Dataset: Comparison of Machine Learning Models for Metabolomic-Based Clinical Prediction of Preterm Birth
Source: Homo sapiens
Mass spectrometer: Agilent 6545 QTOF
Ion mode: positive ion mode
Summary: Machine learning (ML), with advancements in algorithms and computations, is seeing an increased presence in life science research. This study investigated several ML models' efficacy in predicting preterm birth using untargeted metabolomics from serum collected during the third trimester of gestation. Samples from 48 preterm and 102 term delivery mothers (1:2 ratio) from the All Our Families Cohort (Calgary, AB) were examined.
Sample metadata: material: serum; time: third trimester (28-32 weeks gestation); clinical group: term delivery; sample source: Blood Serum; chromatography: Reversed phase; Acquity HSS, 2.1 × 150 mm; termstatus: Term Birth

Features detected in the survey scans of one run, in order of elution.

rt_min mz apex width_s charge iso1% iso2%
8.80 616.461 6.8e2 6 - - -
8.81 398.240 4.0e3 3 1 17 -
8.81 386.253 2.6e3 4 - - -
8.81 313.164 1.4e3 4 - - -
8.81 297.203 6.2e2 4 - - -
8.81 505.316 5.8e2 11 2 49 -
8.81 407.182 1.9e3 3 1 20 -
8.81 351.215 1.7e3 4 1 24 -
8.81 295.153 1.5e3 4 - - -
8.82 414.284 1.1e3 3 - - -
8.82 431.261 6.6e2 6 - - -
8.82 221.117 6.4e2 4 - - -
8.82 195.137 5.3e2 5 - - -
8.82 347.218 7.8e2 3 - - -
8.82 468.307 6.7e2 4 - - -
8.83 357.202 1.1e3 4 - - -
8.83 331.141 8.6e2 1 - - -
8.83 335.146 5.4e2 6 - - -
8.83 163.586 1.7e3 4 2 22 -
8.83 695.453 1.5e3 12 1 31 -
8.83 279.156 1.3e3 7 - - -
8.84 453.245 1.5e3 3 1 21 -
8.84 336.164 9.4e2 3 - - -
8.84 181.076 6.2e2 4 - - -
8.86 404.219 4.1e3 4 1 18 -
8.86 339.213 3.6e3 4 1 16 -
8.86 254.100 1.9e3 4 2 29 -
8.86 823.377 1.5e3 3 1 35 -
8.86 471.145 1.4e3 3 - - -
8.86 222.078 1.1e3 4 - - -
8.86 406.166 1.0e3 3 2 43 -
8.86 331.133 9.3e2 3 - - -
8.86 241.070 6.4e2 5 - - -
8.86 790.403 6.3e2 2 - - -
8.86 425.148 1.9e3 5 1 25 -
8.86 234.148 1.0e3 4 - - -
8.86 242.573 8.7e2 4 - - -
8.86 241.573 6.3e2 3 - - -
8.87 160.562 8.2e2 4 - - -
8.92 319.187 2.8e3 11 1 19 -
8.92 251.198 2.3e3 4 - - -
8.92 274.180 1.2e3 5 - - -
8.92 449.213 9.8e2 4 - - -
8.92 351.177 8.3e2 5 - - -
8.92 375.213 7.1e2 5 - - -
8.92 267.192 6.9e2 5 - - -
8.92 325.161 3.4e3 4 1 16 -
8.92 296.162 2.6e3 4 1 22 -
8.92 651.427 2.5e3 12 1 26 -
8.92 363.177 2.2e3 4 1 18 -
8.92 317.172 1.3e3 5 - - -
8.92 267.156 8.0e2 4 - - -
8.92 241.119 6.9e2 3 - - -
8.92 281.172 5.9e2 5 - - -
8.93 646.472 5.7e2 13 - - -
8.93 247.167 3.7e3 5 1 16 -
8.93 276.195 1.8e3 3 1 21 -
8.93 285.107 1.6e3 2 - - -
8.93 477.161 1.4e3 2 - - -
8.93 323.182 7.4e2 7 - - -
8.93 243.090 6.4e2 4 - - -
8.94 158.962 2.3e3 116 - - -
8.94 215.095 1.7e3 4 - - -
8.94 569.328 1.7e3 3 1 30 -
8.94 285.146 1.3e3 4 - - -
8.94 289.138 1.2e3 3 - - -
8.94 297.110 8.3e2 4 - - -
8.94 501.176 6.3e2 3 - - -
8.94 291.192 5.8e2 16 - - -
8.94 271.086 2.0e3 4 1 16 -
8.94 226.951 2.0e3 2 - - -
8.94 281.208 1.4e3 4 - - -
8.94 411.202 1.2e3 3 - - -
8.94 90.976 1.1e3 3 - - -
8.94 248.071 8.3e2 5 - - -
8.94 203.102 7.8e2 3 - - -
8.94 107.966 6.4e2 7 - - -
8.94 542.333 5.5e2 13 - - -
8.94 249.182 5.4e2 7 - - -
8.94 306.206 5.3e2 3 - - -
8.94 288.921 5.3e2 1 - - -
8.95 497.271 3.6e3 4 1 25 -
8.95 607.401 3.3e3 11 1 27 -
8.95 341.156 2.6e3 5 1 17 -
8.95 380.254 7.3e2 7 - - -
8.95 355.214 6.4e2 4 - - -
8.95 357.202 1.3e3 3 - - -
8.95 333.166 8.9e2 3 - - -
8.95 447.196 8.7e2 2 - - -
8.95 602.446 7.5e2 11 - - -
8.95 331.149 6.4e2 3 - - -
8.95 238.111 6.2e2 3 - - -
8.96 278.208 1.3e3 6 - - -
8.96 353.193 1.1e3 5 - - -
8.96 283.151 5.3e2 4 - - -
8.97 241.177 2.9e3 4 1 14 -
8.97 420.258 7.3e2 3 - - -
8.97 324.149 6.4e2 8 - - -
8.97 319.150 5.2e2 3 - - -
8.97 465.244 8.4e2 3 - - -
8.98 191.179 1.1e3 4 - - -
8.98 209.189 2.1e3 4 1 16 -
8.98 303.193 5.6e2 8 - - -
8.99 395.230 1.1e3 4 - - -
8.99 261.145 9.4e2 4 - - -
8.99 520.321 8.2e2 11 2 52 -
8.99 119.086 2.1e3 4 - - -
8.99 227.083 1.3e3 3 - - -
8.99 281.138 8.5e2 4 - - -
8.99 354.201 5.8e2 5 - - -
9.00 846.439 7.5e2 2 1 42 -
9.00 135.080 7.3e2 3 - - -
9.00 494.252 1.7e3 3 1 38 -
9.00 188.143 7.8e2 4 - - -
9.00 473.264 5.7e2 5 - - -
9.01 514.315 1.1e3 4 1 41 -
9.02 187.586 1.4e3 4 2 22 -
9.02 285.203 7.0e2 4 - - -
9.02 339.153 6.9e2 4 - - -
9.02 295.189 3.7e3 3 1 17 -
9.02 490.289 1.9e3 4 - - -
9.02 253.631 1.1e3 4 2 34 -
9.03 498.308 1.2e3 12 - - -
9.03 321.202 6.2e2 7 - - -
9.03 569.328 5.7e2 3 - - -
9.04 298.177 7.5e2 4 - - -
9.04 297.240 7.5e2 4 - - -
9.04 271.130 6.5e2 4 - - -
9.04 309.204 6.1e2 8 - - -
9.04 491.293 5.7e2 5 - - -
9.04 558.419 8.3e2 10 - - -
9.04 255.193 6.5e2 5 - - -
9.04 495.830 5.8e2 13 - - -
9.05 498.809 5.8e2 16 - - -
9.05 310.235 5.2e2 4 - - -
9.05 473.145 3.7e3 9 1 16 -
9.05 451.163 3.0e3 9 - - -
9.05 265.572 8.2e2 10 - - -
9.05 239.163 6.9e2 4 - - -
9.06 476.295 1.7e3 12 2 42 -
9.06 564.378 1.2e3 11 - - -
9.06 495.127 9.5e2 13 - - -
9.06 186.185 8.6e2 7 - - -
9.06 212.200 6.8e2 4 - - -
9.06 224.143 2.3e3 4 1 18 -
9.06 329.229 5.8e2 4 - - -
9.07 473.817 8.1e2 12 3 75 -
9.08 452.166 5.4e2 9 - - -
9.08 122.096 2.6e3 7 - - -
9.08 134.096 8.2e2 6 - - -
9.09 121.088 2.4e3 6 - - -
9.09 619.401 1.1e3 8 - - -
9.09 507.120 5.3e2 10 - - -
9.10 279.193 1.7e3 8 - - -
9.10 520.352 1.2e3 10 - - -
9.10 451.804 9.6e2 11 2 44 -
9.10 405.223 6.3e2 4 - - -
9.11 239.143 6.6e2 4 - - -
9.11 269.078 6.2e2 3 - - -
9.11 547.344 1.3e3 7 1 34 -
9.11 335.218 1.0e3 12 - - -
9.11 251.163 9.9e2 5 - - -
9.11 217.162 5.7e2 5 - - -
9.12 292.190 5.5e2 6 - - -
9.13 454.282 1.9e3 13 - - -
9.13 514.393 9.4e2 10 - - -
9.13 274.180 7.7e2 3 - - -
9.13 279.156 7.1e2 7 - - -
9.13 220.133 5.8e2 3 - - -
9.14 276.195 4.2e3 4 1 21 -
9.14 323.146 3.6e3 5 1 17 -
9.14 307.223 2.0e3 6 1 17 -
9.14 432.770 1.0e3 13 - - -
9.14 198.601 6.8e2 3 - - -
9.15 454.783 9.3e2 12 2 34 -
9.15 494.323 8.8e2 5 - - -
9.15 497.271 5.9e2 3 - - -
9.16 518.323 2.8e3 5 - - -
9.16 411.198 1.2e3 10 - - -
9.16 425.214 1.1e3 4 - - -
9.16 278.639 8.5e2 4 - - -
9.16 255.156 6.5e2 6 - - -
9.17 540.305 7.9e2 5 - - -
9.17 329.208 7.4e2 7 - - -
9.18 335.161 3.4e3 3 1 18 -
9.18 327.213 6.4e2 5 - - -
9.20 432.268 2.3e3 13 - - -
9.21 495.189 1.9e3 4 1 19 -
9.21 540.247 1.3e3 3 1 26 -
9.21 365.171 1.2e3 4 - - -
9.21 429.791 9.1e2 13 - - -
9.21 564.304 6.2e2 4 - - -
9.21 89.008 5.5e2 80 - - -
9.21 542.323 1.7e3 4 1 35 -
9.21 512.216 1.1e3 3 - - -
9.21 290.638 7.1e2 4 - - -
9.21 483.225 5.5e2 4 - - -
9.21 489.243 5.2e2 3 - - -
9.22 242.117 1.5e3 3 2 26 -
9.22 324.141 1.5e3 4 - - -
